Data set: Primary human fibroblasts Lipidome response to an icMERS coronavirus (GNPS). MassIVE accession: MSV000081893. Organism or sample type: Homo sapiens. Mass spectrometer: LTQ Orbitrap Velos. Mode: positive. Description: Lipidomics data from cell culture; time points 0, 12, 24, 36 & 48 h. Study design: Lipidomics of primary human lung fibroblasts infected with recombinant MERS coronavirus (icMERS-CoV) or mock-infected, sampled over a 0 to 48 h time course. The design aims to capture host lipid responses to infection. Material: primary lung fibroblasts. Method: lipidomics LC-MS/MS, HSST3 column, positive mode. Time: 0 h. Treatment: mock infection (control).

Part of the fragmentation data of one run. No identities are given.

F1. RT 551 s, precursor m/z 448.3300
430.298:5 392.109:100 391.105:25 390.274:15 336.046:6 335.044:5 115.075:5 97.065:5

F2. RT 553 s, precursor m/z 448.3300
448.331:29 432.210:15 431.274:31 430.268:50 416.263:7 413.285:10 403.361:6 392.117:100 391.129:22 390.305:24

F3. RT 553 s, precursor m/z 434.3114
434.313:26 416.289:100 376.258:73 350.243:70 334.723:6 249.159:17 129.091:53 123.117:4 115.075:66 97.065:5

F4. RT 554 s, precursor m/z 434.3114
417.278:81 416.310:100 389.296:5 376.338:24 357.196:5 334.670:9

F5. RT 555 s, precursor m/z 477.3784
460.352:19 459.379:25 445.325:8 441.336:9 439.387:39 419.314:9 417.176:7 390.379:17 376.317:24 102.103:100

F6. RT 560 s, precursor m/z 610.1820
418.994:7 415.035:10 400.983:11 355.069:100 299.061:20 285.009:27 281.050:13 239.094:15 221.084:26 149.044:16

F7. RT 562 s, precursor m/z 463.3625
463.364:4 446.194:11 445.306:15 407.134:28 376.313:100

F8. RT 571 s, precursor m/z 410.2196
393.296:35 392.340:100 391.426:60 378.292:12 375.329:12 374.357:13 363.375:11 336.217:15 327.179:16 140.169:11

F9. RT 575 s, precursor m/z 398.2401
381.321:100 380.314:87 366.310:75 363.349:30 353.233:22 352.377:9 342.346:6 340.336:6 300.323:7 296.246:7

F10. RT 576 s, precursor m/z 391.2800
374.224:15 373.258:100 359.178:24 307.209:25 289.163:63 279.100:82 261.147:13 167.047:18 148.984:71 113.063:25

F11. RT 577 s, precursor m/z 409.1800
392.217:29 391.306:100 390.255:15 377.335:16 374.368:8 373.354:10 363.236:12 351.262:10 349.278:9 335.261:7

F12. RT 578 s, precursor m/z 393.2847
375.246:54 309.199:100 308.196:32
